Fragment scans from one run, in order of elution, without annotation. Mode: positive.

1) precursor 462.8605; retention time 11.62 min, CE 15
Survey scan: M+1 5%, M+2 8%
# m/z (Th),int
122.9261,999
124.0183,174
124.9204,290
200.9325,196
240.0041,448
262.8655,187
263.9544,271
305.3708,290
348.1156,187
386.2849,196
400.6685,233
401.7226,224
414.2904,205
433.0313,318

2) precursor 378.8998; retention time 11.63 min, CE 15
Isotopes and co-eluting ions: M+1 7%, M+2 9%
# m/z (Th),int
170.9615,555
171.0621,499
270.1304,999
309.1624,916
319.2174,777
355.2161,555

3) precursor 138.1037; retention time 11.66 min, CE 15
# m/z (Th),int
135.5686,963
138.1024,999

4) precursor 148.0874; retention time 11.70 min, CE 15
# m/z (Th),int
105.9537,372
109.0765,489
110.0808,440
123.0927,999
124.0882,694
131.0618,474
134.0961,288
135.0944,779
142.9493,762
148.0902,857

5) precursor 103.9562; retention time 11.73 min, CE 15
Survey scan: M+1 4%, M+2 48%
# m/z (Th),int
100.3795,512
101.3930,560
102.0261,999

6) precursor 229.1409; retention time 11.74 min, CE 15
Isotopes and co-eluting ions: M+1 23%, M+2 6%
# m/z (Th),int
104.0503,243
109.0610,217
117.0673,252
146.0757,374
170.0706,261
172.8272,252
173.1053,200
177.1236,182
189.1324,313
189.9968,330
203.1333,200
204.1156,226
205.1349,295
229.1430,999

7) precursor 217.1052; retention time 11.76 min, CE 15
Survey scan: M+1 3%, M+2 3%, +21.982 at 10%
# m/z (Th),int
125.0658,363
126.0306,726
136.1087,403
137.0895,363
143.0740,840
158.0252,749
162.1014,358
174.0991,454
174.1128,454
174.1315,522
176.1005,477
189.0733,659
203.0606,613
217.1057,999

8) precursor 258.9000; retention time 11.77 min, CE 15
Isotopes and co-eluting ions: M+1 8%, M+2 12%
# m/z (Th),int
131.0471,999
132.0816,548
137.0885,548
145.1001,902
161.0818,734
172.1135,709
200.0909,548
204.1938,774
212.2314,741
214.1307,580
250.1913,741

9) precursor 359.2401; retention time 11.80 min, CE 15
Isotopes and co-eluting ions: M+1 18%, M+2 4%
# m/z (Th),int
130.0657,68
141.0694,48
186.1245,48
188.1054,50
247.8006,60
256.8870,81
284.9087,70
297.7640,63
327.8394,40
334.1138,40
349.7576,50
359.2396,999

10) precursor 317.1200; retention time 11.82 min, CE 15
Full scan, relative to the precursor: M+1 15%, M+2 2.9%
# m/z (Th),int
162.1273,210
220.6834,395
222.0952,210
317.1170,999

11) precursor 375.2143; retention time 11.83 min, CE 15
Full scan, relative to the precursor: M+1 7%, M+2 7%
# m/z (Th),int
166.0745,565
189.0004,586
225.7462,411
280.8606,999
293.1920,739
302.1773,782
319.2416,413
347.2062,586

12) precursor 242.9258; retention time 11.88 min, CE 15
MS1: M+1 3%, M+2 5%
# m/z (Th),int
101.9606,477
105.0289,476
126.8722,439
145.0806,512
147.0643,779
162.0878,390
163.0981,999
176.0950,512
186.1035,585
191.1545,754
201.1141,853
202.1313,508
227.0942,558
230.0913,463

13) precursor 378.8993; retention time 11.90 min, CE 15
# m/z (Th),int
101.0595,400
168.7899,320
169.0431,420
197.0767,360
222.9039,420
255.1266,579
266.0677,659
267.1237,999
274.8370,440
282.8471,579
294.2534,739

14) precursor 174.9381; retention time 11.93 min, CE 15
# m/z (Th),int
109.0125,567
118.0389,486
121.0740,621
131.0646,499
131.0710,851
134.0839,670
134.0975,729
136.0215,756
146.0862,837
146.0967,620
158.9136,621
162.0885,918
167.0938,648
171.9041,999

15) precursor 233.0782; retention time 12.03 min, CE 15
# m/z (Th),int
117.0446,680
117.0564,361
129.0664,999
142.0752,460
145.0879,404
150.0919,659
158.0948,765
159.1039,404
164.1150,340
174.1043,361
175.1234,340
189.1145,850
219.0930,361
222.1158,638

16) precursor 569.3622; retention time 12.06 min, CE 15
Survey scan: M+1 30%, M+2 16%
# m/z (Th),int
143.1348,84
164.0086,83
217.0778,81
246.7254,101
288.9598,85
306.2229,91
339.1700,111
400.9595,93
408.9285,91
421.0259,97
428.8157,83
496.9791,81
530.4445,81
569.3607,999

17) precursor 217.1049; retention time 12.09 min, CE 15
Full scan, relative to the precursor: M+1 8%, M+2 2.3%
# m/z (Th),int
115.0543,814
124.0854,814
132.0802,925
133.0846,814
135.0945,962
157.0859,740
167.1118,518
171.9408,777
177.0470,629
191.1322,999

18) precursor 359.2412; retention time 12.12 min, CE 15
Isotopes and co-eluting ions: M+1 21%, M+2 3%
# m/z (Th),int
162.0105,223
177.8946,171
183.8745,156
189.8754,180
197.8796,156
215.1713,185
256.8683,166
294.8777,171
298.9313,237
298.9442,175
299.0265,247
324.6927,180
342.2520,161
359.2430,999

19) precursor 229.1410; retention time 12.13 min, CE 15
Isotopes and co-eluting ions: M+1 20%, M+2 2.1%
# m/z (Th),int
101.9519,353
106.0683,353
117.0579,456
133.1012,538
143.0616,384
145.0894,400
158.0922,384
163.0360,415
172.0825,446
173.0803,400
175.1078,538
185.0013,430
190.9886,876
229.1372,999

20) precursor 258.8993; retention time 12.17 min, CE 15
# m/z (Th),int
130.0653,695
132.0719,587
134.0688,563
145.0921,826
162.0322,543
187.0890,999
198.1124,413
201.0794,565
201.0992,543
201.1111,413
216.1757,673
228.1000,413
242.1889,413
245.0798,673

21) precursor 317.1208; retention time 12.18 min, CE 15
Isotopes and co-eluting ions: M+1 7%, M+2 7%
# m/z (Th),int
133.9309,765
166.1582,446
184.1817,446
199.1317,553
220.1463,381
223.1289,510
231.1491,446
236.8822,383
257.1352,658
260.1769,425
262.1568,510
272.1252,638
317.1188,999

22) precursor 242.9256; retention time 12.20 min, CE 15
# m/z (Th),int
112.0501,494
147.0925,999
152.0633,597
173.1195,526
174.9689,631
175.0902,736
181.0867,920
185.1031,683
185.1332,815
187.0730,473
187.0891,841
187.0993,579
201.1125,868
212.1408,579

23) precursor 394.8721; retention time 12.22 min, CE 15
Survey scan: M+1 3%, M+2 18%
# m/z (Th),int
176.0291,250
202.8887,219
281.0753,297
283.1550,265
339.2143,280
347.4102,312
352.1410,234
357.1490,999
384.8642,437

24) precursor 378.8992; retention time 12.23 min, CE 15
# m/z (Th),int
158.9624,416
251.1219,291
318.0949,458
320.1275,999
337.2249,333
339.1585,312

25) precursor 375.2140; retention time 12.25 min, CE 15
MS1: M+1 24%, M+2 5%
# m/z (Th),int
116.9114,632
124.0492,411
166.8426,867
173.1668,426
189.1474,411
241.8918,735
264.8177,632
280.1307,529
287.3423,426
302.9188,999
352.4034,500
357.8616,705
366.8619,411
369.7537,529

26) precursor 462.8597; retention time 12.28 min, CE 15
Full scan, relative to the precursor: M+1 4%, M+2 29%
# m/z (Th),int
106.9541,766
117.0696,766
122.9253,699
124.0521,999
174.9398,663
190.9113,666
222.2753,732
297.1400,466
346.3824,466
356.0216,799
367.0973,533
397.7322,500
418.1880,732
447.7156,666

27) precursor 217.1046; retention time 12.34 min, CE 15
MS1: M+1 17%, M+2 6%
# m/z (Th),int
125.0802,534
136.0994,511
150.0373,604
158.0925,395
173.1953,604
174.1054,651
178.1369,488
179.1056,604
217.1048,999

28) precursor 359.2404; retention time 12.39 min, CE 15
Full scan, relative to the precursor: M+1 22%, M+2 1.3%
# m/z (Th),int
115.0262,131
122.8731,131
123.8322,140
130.9361,171
147.0805,143
214.9917,207
223.1977,151
235.7550,140
269.2034,235
297.8221,143
327.0092,124
329.3010,167
347.9282,506
359.2383,999

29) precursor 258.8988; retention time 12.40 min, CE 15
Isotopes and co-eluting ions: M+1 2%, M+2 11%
# m/z (Th),int
119.0582,472
133.0679,363
134.0177,872
134.0501,381
155.9744,527
175.1227,999
180.9703,454
202.0754,378
202.1364,654
210.1084,999
218.1434,381
241.0982,454
243.7886,400
251.0854,400

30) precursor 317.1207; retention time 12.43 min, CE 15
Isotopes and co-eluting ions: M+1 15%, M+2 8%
# m/z (Th),int
112.8957,294
143.0704,333
189.1393,509
201.1305,274
211.1116,627
232.2046,353
233.1080,274
271.1245,372
274.8842,371
302.1223,353
314.1682,274
317.1221,999

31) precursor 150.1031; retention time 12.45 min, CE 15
# m/z (Th),int
108.0675,999
118.1089,325
119.0901,743
121.0894,372
122.9228,790
123.0659,385
136.0753,395
136.1426,349
141.8742,349

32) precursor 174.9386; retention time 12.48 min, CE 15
# m/z (Th),int
108.0038,565
117.0579,428
117.0745,494
136.0219,391
136.0662,413
136.0737,369
146.0994,739
147.0918,652
148.0874,426
159.0885,348
159.1024,999
162.0927,912
162.1038,521
164.0459,395

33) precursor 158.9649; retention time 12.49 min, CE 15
# m/z (Th),int
115.0162,571
135.0940,970
140.0511,571
143.0738,599
146.0757,999

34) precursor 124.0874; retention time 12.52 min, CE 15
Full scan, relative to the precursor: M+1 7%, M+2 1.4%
# m/z (Th),int
106.0009,330
110.0112,421
113.1191,740
115.8919,740
120.9416,252
120.9668,269
124.0861,499
124.0907,999

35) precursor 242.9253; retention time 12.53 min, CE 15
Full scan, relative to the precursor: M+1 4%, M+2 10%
# m/z (Th),int
107.0487,311
126.0330,311
135.0901,333
137.9809,333
153.0465,355
161.1067,999
173.1145,533
186.9756,333
187.0955,355
197.0951,333
201.1414,466
202.1252,333
237.8967,444

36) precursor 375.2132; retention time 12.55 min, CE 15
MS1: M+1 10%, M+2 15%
# m/z (Th),int
106.9504,999
148.0895,347
162.0955,408
173.1760,571
263.2409,367
308.7804,306
319.1490,571
329.9438,387
375.2081,367

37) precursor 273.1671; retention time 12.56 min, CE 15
# m/z (Th),int
115.0590,233
134.0763,299
148.1087,237
170.0315,513
175.1252,447
176.1055,421
176.1428,302
184.1120,302
185.0864,276
186.1268,447
191.1363,473
203.1549,408
215.1647,408
273.1684,999

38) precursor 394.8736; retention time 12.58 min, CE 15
# m/z (Th),int
105.1077,688
224.8555,661
252.0222,567
278.1404,526
279.7090,999
288.8969,459
297.1456,513
331.1476,580
331.3651,513
336.7894,716
358.2711,661
374.7609,823
375.7769,486
387.1267,540

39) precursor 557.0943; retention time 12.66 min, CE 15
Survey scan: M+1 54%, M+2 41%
# m/z (Th),int
122.9248,92
226.1697,92
308.0180,103
312.2825,74
327.8414,76
340.3300,80
375.3458,139
411.9590,82
447.7988,141
454.9937,78
460.0402,82
471.7578,95
548.6782,97
557.0930,999

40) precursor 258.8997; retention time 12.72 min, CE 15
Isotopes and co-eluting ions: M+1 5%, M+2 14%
# m/z (Th),int
101.0447,669
102.9593,699
112.0015,774
145.8398,824
177.8855,799
181.2335,649
189.0662,774
191.1303,924
207.0002,999
208.9025,999
217.1072,674
238.8162,974
239.8363,749
243.1511,699

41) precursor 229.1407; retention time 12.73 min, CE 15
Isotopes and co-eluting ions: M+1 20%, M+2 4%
# m/z (Th),int
131.0730,536
143.1206,420
144.0549,304
148.0870,840
158.0979,261
171.0562,420
171.0941,232
171.2020,999
173.1030,492
174.1003,232
174.1270,348
187.1223,405
198.0661,348
211.2140,231

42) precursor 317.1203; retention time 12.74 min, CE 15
# m/z (Th),int
148.0874,550
150.1025,754
187.1239,449
230.1039,510
273.2091,510
291.1208,999
311.0807,326

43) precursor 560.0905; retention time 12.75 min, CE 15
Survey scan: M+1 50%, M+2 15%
# m/z (Th),int
122.9256,999
149.0033,252
176.9955,232
206.8851,353
210.9379,161
222.9078,161
261.2051,161
286.9525,202
374.3662,151
434.2913,161
465.2389,161
473.9368,182
490.9754,242
506.5944,151

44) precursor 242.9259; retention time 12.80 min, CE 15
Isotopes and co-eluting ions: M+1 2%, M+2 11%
# m/z (Th),int
111.0552,446
117.0662,595
124.0907,574
156.0810,999
159.0900,574
159.1155,404
160.0873,446
160.1148,468
161.1131,638
170.0697,553
171.0542,723
172.0713,935
173.1010,404
174.1025,489

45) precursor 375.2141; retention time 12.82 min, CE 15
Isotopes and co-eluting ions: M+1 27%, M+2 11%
# m/z (Th),int
112.8985,511
122.0933,488
239.0247,837
246.7667,767
291.1597,929
320.1271,999
332.2172,349
334.2044,372

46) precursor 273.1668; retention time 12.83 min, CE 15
# m/z (Th),int
120.0803,239
148.0848,139
149.0231,170
157.0873,139
158.9742,170
162.1037,194
164.0667,124
186.1043,124
201.0528,132
215.1120,178
217.0971,294
240.0660,147
261.8123,139
273.1663,999

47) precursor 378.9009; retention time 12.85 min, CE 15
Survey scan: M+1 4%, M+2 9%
# m/z (Th),int
137.0639,599
181.8669,514
192.1500,471
230.0639,500
239.0661,599
271.3394,457
274.0663,714
275.2467,999
320.3361,571
330.2139,471
348.9354,485
367.0432,785
373.7759,471
373.9843,856

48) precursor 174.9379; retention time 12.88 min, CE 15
# m/z (Th),int
127.9208,942
131.0676,999
136.0974,628
137.0808,657
137.0931,970
138.1071,771
138.1124,628
143.0738,628
146.0732,913
146.0854,913
160.0906,714
161.0955,856
172.1414,799
173.0832,742

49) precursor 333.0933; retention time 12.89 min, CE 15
# m/z (Th),int
122.9261,599
126.8585,733
128.9536,799
194.0937,866
230.2110,999
250.1116,799
274.1619,533
280.1834,966
312.8499,666

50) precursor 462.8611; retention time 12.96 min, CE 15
# m/z (Th),int
106.9521,888
122.9231,843
242.1999,999
279.1210,377
312.9033,333
418.9836,511

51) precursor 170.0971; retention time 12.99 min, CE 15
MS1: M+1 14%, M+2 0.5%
# m/z (Th),int
104.0479,291
112.9355,389
114.0216,777
128.0643,486
130.0674,556
132.0770,291
134.9166,333
140.0319,333
143.8418,291
144.0792,703
144.0854,282
152.1279,389
166.0343,291
170.0985,999

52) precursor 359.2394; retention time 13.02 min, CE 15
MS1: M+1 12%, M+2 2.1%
# m/z (Th),int
105.0930,56
111.0851,62
150.1045,42
181.0619,59
224.0258,42
269.3023,140
276.1584,53
289.1198,76
292.8514,45
295.7679,64
296.3428,56
316.1731,56
345.2018,90
359.2396,999

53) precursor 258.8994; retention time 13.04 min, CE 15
# m/z (Th),int
106.0730,440
111.0039,677
111.0943,454
123.1097,593
125.0821,491
152.1228,626
155.0640,542
176.1212,728
177.7899,999
185.8465,610
203.2469,508
227.1024,728
242.1229,525
246.8765,508

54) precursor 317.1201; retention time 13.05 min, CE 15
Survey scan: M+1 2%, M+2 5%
# m/z (Th),int
142.0400,110
154.0506,188
161.1171,181
202.1313,244
202.1562,142
229.2004,118
253.2889,142
256.1618,142
274.1359,118
313.7390,228
317.1198,999

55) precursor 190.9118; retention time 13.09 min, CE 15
# m/z (Th),int
107.0498,561
120.0443,413
123.0799,648
131.0845,461
135.0891,475
136.1152,302
146.0994,346
148.0891,999
149.1051,446
150.0471,590
162.0872,287
163.0904,403
166.0653,360
179.1298,302

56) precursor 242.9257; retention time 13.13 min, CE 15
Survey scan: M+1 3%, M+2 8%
# m/z (Th),int
123.0813,64
124.0879,999
128.0538,75
132.9374,66
133.1012,58
143.0749,94
145.0737,75
161.1075,122
164.1080,77
165.1145,60
171.0836,80
171.8687,114
187.1226,144
228.1277,53

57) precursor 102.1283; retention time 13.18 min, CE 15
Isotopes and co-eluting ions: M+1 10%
# m/z (Th),int
100.6483,179
101.6621,494
102.1299,999
102.2480,284
102.4932,168

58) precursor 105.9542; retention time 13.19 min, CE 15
# m/z (Th),int
100.0024,999

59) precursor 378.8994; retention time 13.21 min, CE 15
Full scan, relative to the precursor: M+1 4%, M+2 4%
# m/z (Th),int
106.9522,999
132.9804,410
212.8534,512
216.1180,563
230.1903,384
269.9926,819
281.1483,743
298.2466,845
336.0687,487
340.1606,897
362.1591,538

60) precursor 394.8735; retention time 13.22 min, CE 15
# m/z (Th),int
106.0647,538
122.9262,327
155.9772,307
160.0849,288
293.1767,423
294.1423,999
296.1475,442
297.1567,307
307.0958,327
349.2366,577
358.0585,461
363.1989,634

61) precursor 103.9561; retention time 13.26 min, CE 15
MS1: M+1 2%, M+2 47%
# m/z (Th),int
100.1153,733
100.1613,500
100.7637,999
101.5341,466

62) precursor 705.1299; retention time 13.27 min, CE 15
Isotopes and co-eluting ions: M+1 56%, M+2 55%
# m/z (Th),int
114.8929,36
227.9550,34
232.8934,56
274.8715,39
388.1400,48
388.8740,36
423.0560,38
452.2093,51
462.3100,48
610.8489,38
676.5760,36
678.0515,35
705.1248,445
705.1357,999

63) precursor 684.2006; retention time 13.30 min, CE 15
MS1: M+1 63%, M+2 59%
# m/z (Th),int
147.0661,308
207.0302,275
221.0834,482
267.0009,274
281.0513,164
341.0182,999
342.0171,365
343.0164,297
355.0709,259
400.9839,187
401.9874,154
429.0887,398
430.0866,247
431.0873,173

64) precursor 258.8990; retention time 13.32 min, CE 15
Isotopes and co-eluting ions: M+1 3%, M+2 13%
# m/z (Th),int
101.9408,463
105.9748,478
108.0962,492
121.0397,478
121.0744,999
123.0077,597
132.0551,597
133.0764,582
177.2163,612
228.0472,627
230.7410,686
240.1321,507
244.2053,597
251.0387,642

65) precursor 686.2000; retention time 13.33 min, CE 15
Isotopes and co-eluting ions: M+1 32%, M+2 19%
# m/z (Th),int
147.0652,554
207.0329,380
221.0854,348
222.0811,490
266.9987,473
341.0166,814
342.0183,451
343.0133,999
343.0198,342
344.0130,261
355.0720,275
430.0804,277
431.0852,312
686.2040,283

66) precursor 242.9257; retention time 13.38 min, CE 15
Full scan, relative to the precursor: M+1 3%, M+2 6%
# m/z (Th),int
108.9415,155
120.0691,121
124.0868,999
128.9562,118
131.0633,102
147.1024,99
148.0870,239
151.8491,118
159.0231,144
164.2111,107
165.1124,218
182.9602,129
194.8239,126
234.9536,107

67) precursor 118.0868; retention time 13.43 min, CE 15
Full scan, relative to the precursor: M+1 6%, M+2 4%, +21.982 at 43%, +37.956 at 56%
# m/z (Th),int
116.9753,999

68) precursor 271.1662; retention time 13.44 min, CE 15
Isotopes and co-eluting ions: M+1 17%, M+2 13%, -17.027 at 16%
# m/z (Th),int
106.9285,549
107.0612,532
111.9030,596
112.9019,580
128.9114,593
137.9634,565
144.9132,532
157.9003,596
158.8920,999
179.0364,596
191.9117,643
192.8906,549
210.9200,706
231.9749,518

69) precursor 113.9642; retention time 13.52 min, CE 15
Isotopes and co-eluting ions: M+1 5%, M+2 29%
# m/z (Th),int
102.3256,999
102.9780,586
104.4653,413
104.9089,413
110.5160,543
110.9757,890

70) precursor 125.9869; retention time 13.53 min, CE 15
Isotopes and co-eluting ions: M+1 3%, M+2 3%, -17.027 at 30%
# m/z (Th),int
104.9569,109
107.2083,999

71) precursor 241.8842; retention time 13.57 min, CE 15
# m/z (Th),int
111.9714,300
125.0718,344
133.9229,333
138.9638,483
140.8729,599
150.9174,333
155.9770,350
163.9127,333
163.9233,465
180.9776,300
188.8596,999
199.7736,716
215.0878,383
220.8694,316

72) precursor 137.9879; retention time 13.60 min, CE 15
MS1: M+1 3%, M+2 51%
# m/z (Th),int
111.9492,599
112.0972,999
112.9520,759
119.0407,919
125.1252,599

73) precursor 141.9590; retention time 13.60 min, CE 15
# m/z (Th),int
100.9558,56
103.9574,53
131.2882,999

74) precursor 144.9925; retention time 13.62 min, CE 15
# m/z (Th),int
107.7509,932
141.5953,999

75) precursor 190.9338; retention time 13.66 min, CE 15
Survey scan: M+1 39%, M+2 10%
# m/z (Th),int
109.9578,218
109.9708,349
110.0069,293
110.0120,434
112.9570,364
132.9037,218
135.0432,999
135.0470,238
153.8879,349
167.1400,407
181.0347,247

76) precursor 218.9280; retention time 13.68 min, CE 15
# m/z (Th),int
116.9539,874
118.9212,697
118.9261,350
120.9540,421
128.0626,999
136.0168,515
136.9129,281
136.9303,656
137.9634,312
144.0577,578
161.1079,281
176.9981,328
187.1216,390
202.0708,375

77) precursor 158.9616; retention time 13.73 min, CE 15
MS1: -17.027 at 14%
# m/z (Th),int
116.9279,421
117.8546,367
120.0563,428
131.0860,612
144.9183,999
149.0650,449
149.0851,285
151.1269,386

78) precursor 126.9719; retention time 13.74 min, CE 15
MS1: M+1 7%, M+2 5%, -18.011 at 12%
# m/z (Th),int
109.1966,782
110.6666,999
116.8168,652

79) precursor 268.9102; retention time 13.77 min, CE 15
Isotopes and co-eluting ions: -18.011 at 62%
# m/z (Th),int
132.8976,325
132.9019,574
148.9211,349
149.9069,999
157.9113,400
166.9299,385
169.0525,357
186.8602,385
191.8849,528
192.8685,371
206.8232,400
239.8041,328
247.9112,428
260.1414,500

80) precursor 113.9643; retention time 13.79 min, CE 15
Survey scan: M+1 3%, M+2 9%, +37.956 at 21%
# m/z (Th),int
109.7994,999

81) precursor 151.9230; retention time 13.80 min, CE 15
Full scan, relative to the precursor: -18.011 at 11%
# m/z (Th),int
113.9624,399
113.9666,999

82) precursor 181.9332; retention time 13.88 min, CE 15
# m/z (Th),int
125.9695,999
141.9601,548
141.9826,709
152.0658,741
152.9052,516

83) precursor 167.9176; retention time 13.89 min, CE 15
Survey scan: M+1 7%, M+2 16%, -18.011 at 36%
# m/z (Th),int
113.9575,534
113.9632,450
127.9800,999
128.0633,454

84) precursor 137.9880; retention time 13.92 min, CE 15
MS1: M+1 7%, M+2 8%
# m/z (Th),int
113.9571,805
113.9634,444
116.0166,527
118.8715,718
125.0791,999
136.0447,749

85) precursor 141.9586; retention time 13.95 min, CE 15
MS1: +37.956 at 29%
# m/z (Th),int
102.0125,999

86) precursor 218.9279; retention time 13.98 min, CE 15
# m/z (Th),int
104.0412,366
109.9572,400
115.0530,816
116.9495,866
136.9318,999
143.0742,333
151.9245,533
173.0045,333
176.9546,399
177.7864,566
181.1285,566
192.0304,366
204.2230,483
214.0160,682

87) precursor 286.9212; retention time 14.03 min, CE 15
# m/z (Th),int
132.9022,278
144.8671,434
172.8675,219
204.8595,205
209.8724,999
211.8631,180
212.8662,200
212.8728,317
215.8612,205
218.8688,311
227.8822,584
227.8884,316
229.8776,210
249.8869,229

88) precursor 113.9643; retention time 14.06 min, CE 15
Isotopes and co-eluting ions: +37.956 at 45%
# m/z (Th),int
101.0798,464
101.5022,571
105.9110,440
108.0963,999

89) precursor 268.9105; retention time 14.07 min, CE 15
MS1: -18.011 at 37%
# m/z (Th),int
124.0693,420
134.9024,924
142.9297,739
143.0412,599
149.0836,460
167.9128,699
168.9276,599
170.8666,751
192.9106,539
194.8677,480
212.8684,727
224.8079,436
246.0327,999
249.0379,519

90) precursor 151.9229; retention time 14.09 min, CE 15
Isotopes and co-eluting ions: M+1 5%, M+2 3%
# m/z (Th),int
113.9640,999

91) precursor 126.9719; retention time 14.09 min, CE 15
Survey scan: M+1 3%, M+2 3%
# m/z (Th),int
102.0468,999
110.3423,699

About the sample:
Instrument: Waters SYNAPT G2-S
